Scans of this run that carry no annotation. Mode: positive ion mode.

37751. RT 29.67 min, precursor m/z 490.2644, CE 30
ion 88.1119: 100
ion 97.0646: 66
ion 99.0440: 76
ion 277.9602: 64
ion 411.4542: 58

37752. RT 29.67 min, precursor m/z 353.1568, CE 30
ion 81.9148: 76
ion 126.8352: 71
ion 168.6175: 79
ion 353.1561: 100

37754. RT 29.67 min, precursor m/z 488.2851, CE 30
ion 59.0603: 52
ion 74.0963: 58
ion 88.1120: 100
ion 95.9033: 49
ion 97.0645: 49
ion 99.0433: 63
ion 160.1193: 49
ion 177.9595: 47

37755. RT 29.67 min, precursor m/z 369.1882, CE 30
ion 51.0787: 73
ion 93.8748: 68
ion 97.0653: 84
ion 209.0797: 100
ion 270.9553: 77

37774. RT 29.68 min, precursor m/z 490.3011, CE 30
ion 88.1121: 100
ion 99.0437: 41
ion 109.9405: 35
ion 115.0754: 36

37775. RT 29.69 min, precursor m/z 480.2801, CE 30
ion 52.2497: 66
ion 52.3610: 79
ion 55.6266: 66
ion 72.7903: 68
ion 88.6890: 67
ion 97.0649: 100
ion 209.9642: 67
ion 321.8247: 69
ion 332.5887: 80

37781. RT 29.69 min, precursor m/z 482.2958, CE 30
ion 58.9344: 100
ion 74.8847: 78
ion 137.8523: 96
ion 300.9740: 81
ion 419.9992: 87

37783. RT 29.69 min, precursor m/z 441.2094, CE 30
ion 311.1918: 90
ion 312.1533: 96
ion 321.9878: 100
ion 398.0807: 92

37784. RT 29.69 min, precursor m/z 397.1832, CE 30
ion 229.8067: 92
ion 281.7931: 86
ion 312.0887: 100
ion 394.7264: 85

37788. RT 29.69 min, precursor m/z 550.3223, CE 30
ion 59.0602: 77
ion 97.0647: 85
ion 123.0808: 89
ion 195.1298: 93
ion 380.7644: 100

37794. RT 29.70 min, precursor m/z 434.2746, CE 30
ion 74.0965: 100
ion 88.1116: 89
ion 97.0647: 74
ion 109.9960: 49
ion 177.0408: 45

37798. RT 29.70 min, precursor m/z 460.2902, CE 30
ion 88.1122: 100
ion 113.0597: 67
ion 119.0863: 46
ion 140.0833: 47
ion 233.2035: 45
ion 242.9717: 53

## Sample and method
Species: Caenorhabditis elegans
Acquired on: Thermo Orbitrap ID-X Tribrid
This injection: medium: NGM plates with OP50, 51 mM NaCl; material: whole worms (day 1 adults); method: positive mode lipidomics, C18; genotype: osm-8(dr170) mutant; time: day 1 adult; sample source: C.Elegans tissue
Data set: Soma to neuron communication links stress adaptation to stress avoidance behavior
